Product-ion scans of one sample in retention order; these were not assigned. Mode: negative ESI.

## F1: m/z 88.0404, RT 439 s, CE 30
88.0404, 100%; 73.0115, 1%; 71.0141, 1%; 59.0139, 3%;
44.0142, 1%; 43.0189, 6%; 41.9985, 1%; 41.0033, 2%

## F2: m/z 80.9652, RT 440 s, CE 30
80.9652, 100%; 40.0194, 6%

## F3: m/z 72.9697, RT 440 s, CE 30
72.9697, 100%; 59.8078, 5%; 57.9931, 8%; 50.7550, 7%;
44.9982, 51%; 43.0190, 9%; 41.9986, 10%

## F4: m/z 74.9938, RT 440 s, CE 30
74.9944, 100%; 57.9936, 22%; 56.7559, 10%; 44.6604, 10%

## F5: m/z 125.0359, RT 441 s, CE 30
125.0357, 73%; 69.0347, 42%; 41.9986, 100%

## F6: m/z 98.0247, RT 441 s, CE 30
98.0248, 22%; 78.9669, 42%; 78.9592, 100%; 76.9702, 4%;
63.0239, 2%; 41.9985, 9%; 40.0194, 4%

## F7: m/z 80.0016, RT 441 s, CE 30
80.0016, 100%; 40.0194, 14%

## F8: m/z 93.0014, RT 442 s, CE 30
75.9903, 23%; 74.9907, 100%; 66.0097, 100%; 65.9986, 16%;
65.0145, 75%

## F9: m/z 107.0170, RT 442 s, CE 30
107.0174, 100%; 89.0061, 72%; 66.0099, 42%; 43.9241, 14%

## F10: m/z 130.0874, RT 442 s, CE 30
130.0871, 100%; 128.0356, 35%; 85.0298, 12%

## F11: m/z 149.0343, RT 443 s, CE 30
94.9810, 100%; 55.0736, 38%; 43.9997, 37%; 41.9986, 63%

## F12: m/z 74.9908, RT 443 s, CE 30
74.9944, 100%; 58.0060, 13%; 57.9935, 28%; 47.1715, 10%;
42.3526, 10%

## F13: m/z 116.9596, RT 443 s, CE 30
99.9261, 1%; 98.0248, 1%; 95.9857, 16%; 90.0099, 1%;
74.0248, 2%; 73.0295, 3%; 72.9697, 42%; 60.9931, 100%;
59.0138, 1%

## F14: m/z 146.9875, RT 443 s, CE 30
146.9873, 100%; 145.0280, 12%; 119.0341, 13%; 119.0238, 57%;
118.0159, 22%; 108.9909, 14%; 93.0215, 10%; 92.0128, 50%;
76.9613, 27%; 68.9960, 12%; 66.0097, 88%; 64.0069, 16%;
41.0109, 13%; 40.0071, 11%

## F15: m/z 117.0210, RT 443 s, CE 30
117.0206, 14%; 99.9260, 2%; 95.9856, 9%; 90.0099, 3%;
74.0246, 3%; 73.0294, 3%; 72.9697, 55%; 72.0455, 2%;
61.9962, 1%; 60.9931, 100%

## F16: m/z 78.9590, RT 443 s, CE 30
78.9590, 100%; 73.8238, 1%; 63.4962, 1%; 59.2272, 1%;
54.7986, 1%; 50.9915, 1%

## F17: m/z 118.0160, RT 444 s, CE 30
118.0159, 7%; 101.0063, 16%; 95.9852, 1%; 94.9806, 17%;
90.0097, 2%; 78.9590, 2%; 76.9700, 100%; 74.9677, 2%;
74.0247, 2%; 73.0294, 2%; 72.9697, 11%; 66.0096, 1%;
60.9930, 22%; 60.9750, 6%

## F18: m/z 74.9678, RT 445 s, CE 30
70.9841, 42%; 67.3737, 36%; 66.7440, 35%; 59.9499, 40%;
57.9934, 100%; 54.1257, 38%; 40.6623, 39%

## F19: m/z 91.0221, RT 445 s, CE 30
91.0222, 91%; 74.9907, 100%; 59.0140, 7%; 50.0037, 16%

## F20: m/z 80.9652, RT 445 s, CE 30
80.9651, 100%; 40.0194, 5%

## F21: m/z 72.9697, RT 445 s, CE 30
72.9697, 100%; 64.7201, 5%; 63.2577, 4%; 60.6417, 4%;
57.9934, 7%; 44.9982, 43%; 43.0190, 5%; 41.9985, 9%

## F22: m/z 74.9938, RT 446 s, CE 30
74.9947, 100%; 57.9935, 34%

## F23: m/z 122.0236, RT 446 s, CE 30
122.0246, 39%; 116.0588, 14%; 103.0226, 21%; 78.9670, 62%;
66.0104, 14%; 41.9986, 100%

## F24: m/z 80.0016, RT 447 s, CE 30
80.0015, 100%; 51.9401, 7%; 40.0193, 16%

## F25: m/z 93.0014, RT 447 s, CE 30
93.0016, 100%; 76.9702, 11%; 75.9902, 16%; 74.9907, 91%;
66.0098, 87%; 65.0145, 74%; 48.0652, 12%

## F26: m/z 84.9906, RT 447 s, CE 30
84.9909, 100%; 81.8976, 14%; 44.9984, 16%; 41.9987, 20%

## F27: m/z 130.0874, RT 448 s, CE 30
130.0872, 100%; 128.0353, 32%

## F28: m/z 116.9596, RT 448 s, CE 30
113.0013, 1%; 95.9858, 15%; 90.0098, 1%; 73.0295, 2%;
72.9698, 43%; 60.9931, 100%

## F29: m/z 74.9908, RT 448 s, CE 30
74.9945, 100%; 71.6701, 13%; 65.6922, 12%; 59.9678, 17%;
58.0061, 16%; 57.9934, 46%

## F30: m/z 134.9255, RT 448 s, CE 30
109.9420, 45%; 108.0315, 23%; 107.0363, 12%; 107.0238, 8%;
94.9807, 15%; 93.0207, 25%; 78.9591, 100%; 76.9699, 6%;
66.0098, 45%; 65.0149, 8%; 41.9984, 4%

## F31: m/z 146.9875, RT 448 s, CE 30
146.9877, 100%; 122.0632, 9%; 119.0240, 40%; 118.0160, 13%;
108.9908, 13%; 100.9873, 8%; 92.0129, 45%; 76.9615, 25%;
68.9959, 13%; 66.0098, 83%; 62.0021, 9%

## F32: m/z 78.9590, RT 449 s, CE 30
78.9591, 100%; 75.8388, 1%; 64.8717, 1%

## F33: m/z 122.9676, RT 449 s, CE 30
122.9677, 41%; 92.9840, 13%; 56.9957, 100%; 41.9987, 39%

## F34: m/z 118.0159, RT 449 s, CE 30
118.0157, 7%; 101.0064, 17%; 95.9857, 2%; 94.9806, 14%;
90.0097, 3%; 78.9588, 8%; 76.9700, 100%; 74.9677, 2%;
74.0247, 2%; 72.9697, 14%; 66.0096, 3%; 60.9931, 26%;
60.9751, 6%; 40.0192, 2%

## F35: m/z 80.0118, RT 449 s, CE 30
40.0193, 100%

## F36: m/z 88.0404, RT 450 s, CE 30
88.0404, 100%; 73.0116, 2%; 71.0137, 1%; 70.0300, 1%;
59.0140, 4%; 44.0142, 1%; 43.0189, 7%; 41.9986, 1%;
41.0033, 1%

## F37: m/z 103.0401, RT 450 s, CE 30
103.0406, 78%; 59.0138, 100%

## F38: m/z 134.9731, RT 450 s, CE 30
134.9732, 64%; 109.9422, 61%; 108.0314, 30%; 108.0218, 7%;
107.0363, 17%; 107.0238, 7%; 98.9519, 6%; 94.9808, 39%;
93.0207, 33%; 86.9140, 4%; 78.9590, 100%; 76.9700, 10%;
66.0097, 61%; 65.0146, 11%

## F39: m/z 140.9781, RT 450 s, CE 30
96.0998, 14%; 95.9856, 25%; 85.9072, 12%; 74.9938, 30%;
56.9959, 100%; 41.9986, 50%; 40.0193, 35%

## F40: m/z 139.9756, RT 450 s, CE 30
96.9766, 8%; 95.9861, 9%; 74.9939, 7%; 72.9698, 6%;
59.9852, 5%; 56.9958, 100%; 41.9986, 5%; 40.0193, 17%

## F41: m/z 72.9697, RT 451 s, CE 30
72.9697, 100%; 62.9156, 5%; 57.9935, 9%; 48.4277, 4%;
44.9982, 23%; 43.0190, 7%; 41.9986, 11%

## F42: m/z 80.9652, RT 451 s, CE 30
80.9652, 100%; 40.0193, 64%

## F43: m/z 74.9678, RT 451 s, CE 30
68.9943, 53%; 57.9934, 100%; 41.9986, 60%; 40.5434, 45%

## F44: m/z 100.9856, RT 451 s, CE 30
80.0119, 4%; 73.0298, 3%; 60.9931, 12%; 57.0346, 2%;
56.9958, 100%; 44.9983, 3%; 41.9987, 1%

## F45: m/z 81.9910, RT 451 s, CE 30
41.9985, 100%

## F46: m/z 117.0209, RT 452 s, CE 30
117.0206, 18%; 99.9258, 2%; 95.9855, 7%; 90.0097, 4%;
74.0245, 2%; 72.9697, 60%; 60.9931, 100%; 42.0190, 1%

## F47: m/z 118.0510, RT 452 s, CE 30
101.0063, 12%; 95.9858, 2%; 94.9806, 25%; 90.0104, 1%;
78.9590, 16%; 76.9700, 100%; 74.9677, 1%; 74.0248, 1%;
73.0296, 2%; 72.9697, 9%; 60.9931, 21%; 60.9750, 6%

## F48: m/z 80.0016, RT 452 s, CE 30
80.0016, 44%; 40.0193, 100%

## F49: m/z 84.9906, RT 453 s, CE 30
84.9906, 53%; 44.9982, 100%

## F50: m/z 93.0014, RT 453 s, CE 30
76.9701, 12%; 75.9905, 15%; 74.9908, 100%; 73.0116, 14%;
66.9692, 12%; 66.0098, 96%; 65.0145, 65%

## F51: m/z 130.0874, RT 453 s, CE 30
130.0873, 100%; 128.0352, 51%; 112.9841, 16%; 106.0310, 17%;
99.1037, 18%; 58.9940, 20%

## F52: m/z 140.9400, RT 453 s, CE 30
122.9681, 7%; 95.9858, 8%; 74.9938, 22%; 60.9932, 10%;
56.9957, 100%; 41.9985, 12%; 40.0192, 12%

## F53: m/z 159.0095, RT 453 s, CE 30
159.0092, 65%; 134.9743, 7%; 133.0273, 15%; 132.0322, 6%;
119.0171, 55%; 78.9591, 100%; 66.0099, 7%

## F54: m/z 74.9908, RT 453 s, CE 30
74.9945, 100%; 73.0295, 5%; 72.9931, 6%; 59.9673, 14%;
58.0061, 11%; 57.9935, 48%; 55.6815, 5%; 41.9986, 13%

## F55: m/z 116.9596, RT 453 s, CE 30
99.9257, 2%; 98.9518, 2%; 95.9858, 8%; 90.0096, 3%;
81.0162, 2%; 73.0293, 4%; 72.9697, 55%; 62.8870, 2%;
60.9931, 100%

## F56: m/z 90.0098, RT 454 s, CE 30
90.0098, 100%; 74.9908, 72%; 43.0191, 42%

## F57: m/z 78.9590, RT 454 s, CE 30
78.9592, 100%; 40.0194, 12%

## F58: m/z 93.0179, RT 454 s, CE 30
93.0208, 100%; 74.9908, 11%; 73.0115, 2%; 66.0098, 12%;
65.0144, 9%

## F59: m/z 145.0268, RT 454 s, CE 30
145.0267, 29%; 126.0560, 5%; 117.0210, 3%; 108.9910, 10%;
100.9850, 16%; 96.8893, 3%; 80.0119, 9%; 74.9643, 19%;
68.9959, 14%; 66.0099, 9%; 60.9933, 4%; 58.0300, 3%;
56.9958, 100%; 40.0193, 16%

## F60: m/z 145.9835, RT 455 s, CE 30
119.0243, 66%; 92.0130, 79%; 83.9185, 23%; 76.9616, 56%;
68.9957, 25%; 66.0099, 96%; 41.9986, 100%

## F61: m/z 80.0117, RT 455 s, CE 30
40.0193, 100%

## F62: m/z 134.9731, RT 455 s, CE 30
134.9731, 100%; 116.9625, 2%; 109.9422, 21%; 108.0316, 16%;
107.0361, 7%; 107.0239, 3%; 98.9518, 5%; 94.9806, 63%;
93.0204, 15%; 92.0251, 2%; 78.9591, 6%; 76.9700, 7%;
66.0098, 25%; 65.0147, 4%

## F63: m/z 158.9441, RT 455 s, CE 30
158.9464, 3%; 134.9731, 9%; 133.0271, 12%; 129.0540, 4%;
127.1099, 3%; 119.0171, 43%; 78.9591, 100%; 75.9952, 3%

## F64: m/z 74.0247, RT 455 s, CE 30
74.0248, 100%; 57.9935, 15%

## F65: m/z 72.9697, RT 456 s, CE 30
72.9697, 100%; 68.8448, 10%; 57.9935, 16%; 44.9982, 40%;
43.0188, 15%; 41.9985, 24%

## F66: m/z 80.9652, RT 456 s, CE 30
80.9652, 57%; 72.0416, 3%; 40.0193, 100%

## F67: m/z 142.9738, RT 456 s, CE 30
114.0381, 61%; 99.0064, 75%; 90.0101, 64%; 73.0297, 95%;
57.0345, 62%; 41.9986, 100%

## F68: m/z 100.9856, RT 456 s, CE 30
80.0117, 4%; 60.9931, 11%; 56.9957, 100%

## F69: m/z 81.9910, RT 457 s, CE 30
81.9911, 8%; 41.9986, 100%; 41.0227, 5%

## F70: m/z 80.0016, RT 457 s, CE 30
80.0016, 32%; 61.0108, 2%; 40.0193, 100%

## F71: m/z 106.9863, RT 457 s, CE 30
106.9867, 18%; 89.0066, 12%; 66.0097, 5%; 41.9986, 100%

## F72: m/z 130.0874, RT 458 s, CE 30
130.0876, 100%; 128.0354, 23%; 84.9908, 23%

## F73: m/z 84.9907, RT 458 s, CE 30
84.9908, 32%; 52.9210, 3%; 44.9982, 100%; 41.9986, 6%

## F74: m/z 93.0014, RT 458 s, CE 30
75.9905, 16%; 74.9910, 80%; 66.0098, 100%; 65.0144, 73%

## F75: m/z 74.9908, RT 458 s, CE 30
74.9938, 86%; 73.0295, 9%; 72.9931, 13%; 59.9673, 30%;
58.0060, 24%; 57.9934, 100%; 44.0697, 8%; 41.9985, 19%

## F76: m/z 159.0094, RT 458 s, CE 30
159.0093, 86%; 134.9736, 8%; 133.0270, 11%; 119.0170, 60%;
78.9590, 100%; 66.0100, 4%

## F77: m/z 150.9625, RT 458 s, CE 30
143.6098, 43%; 131.5283, 48%; 89.7069, 46%; 76.8107, 43%;
44.9981, 100%

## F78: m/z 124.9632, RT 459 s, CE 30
81.9909, 100%; 56.9958, 61%; 44.9982, 73%; 41.9985, 89%

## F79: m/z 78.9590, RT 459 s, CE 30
78.9591, 100%; 77.0149, 1%; 76.9700, 1%; 64.0067, 1%;
63.9626, 1%; 56.9958, 1%; 40.0193, 12%

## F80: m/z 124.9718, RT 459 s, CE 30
84.9908, 11%; 81.9910, 89%; 56.9959, 44%; 44.9983, 50%;
41.9985, 100%

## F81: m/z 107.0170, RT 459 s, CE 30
107.0169, 15%; 89.0066, 9%; 66.0098, 7%; 45.0566, 3%;
41.9985, 100%

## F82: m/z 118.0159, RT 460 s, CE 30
118.0160, 9%; 101.0064, 15%; 94.9805, 14%; 90.0097, 3%;
78.9590, 13%; 76.9700, 100%; 74.0248, 2%; 73.0295, 2%;
72.9695, 2%; 66.0097, 2%; 60.9930, 4%; 60.9751, 5%

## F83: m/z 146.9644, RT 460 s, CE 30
146.9644, 44%; 145.0258, 16%; 119.0239, 50%; 118.0154, 22%;
108.9907, 17%; 94.9459, 12%; 92.0131, 70%; 83.0017, 16%;
80.0120, 36%; 68.9962, 19%; 66.0096, 100%; 56.9959, 55%;
41.9986, 76%; 40.0193, 94%

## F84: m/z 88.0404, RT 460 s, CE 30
88.0404, 100%; 73.0117, 1%; 71.0139, 1%; 59.0138, 3%;
43.0190, 6%; 41.9986, 1%; 41.0033, 1%

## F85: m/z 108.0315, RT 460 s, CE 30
108.0319, 76%; 89.0064, 23%; 66.0098, 63%; 65.9985, 17%;
41.9985, 100%

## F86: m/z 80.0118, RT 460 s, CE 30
40.0193, 100%

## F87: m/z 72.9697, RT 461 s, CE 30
63.8680, 100%

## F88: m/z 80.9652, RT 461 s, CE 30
80.9651, 48%; 41.9986, 17%; 40.0193, 100%

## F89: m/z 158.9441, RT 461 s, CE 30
134.9732, 15%; 133.0273, 13%; 119.0170, 74%; 78.9590, 100%;
55.0501, 4%; 50.0760, 4%; 46.9530, 4%

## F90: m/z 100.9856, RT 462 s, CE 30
80.0118, 4%; 60.9931, 11%; 56.9957, 100%

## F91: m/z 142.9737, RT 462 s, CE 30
122.9238, 41%; 120.9964, 37%; 99.0066, 100%; 73.0296, 47%;
59.0140, 67%; 48.8995, 41%

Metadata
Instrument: Thermo Orbitrap Exploris 120
Preparation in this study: Cells scraped in cold 80% methanol, sonicated, dried under nitrogen, reconstituted; HILIC (BEH Amide) negative-mode Orbitrap Exploris 120, m/z 70-1050, MS2 HCD; pooled QC injected every 10 runs.
Run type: pooled QC
Sample: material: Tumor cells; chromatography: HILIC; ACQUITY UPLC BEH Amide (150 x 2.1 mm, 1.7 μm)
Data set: Comparative Untargeted Metabolomics of TIGAR-Knockout and Control HT29 CL.16E Cells
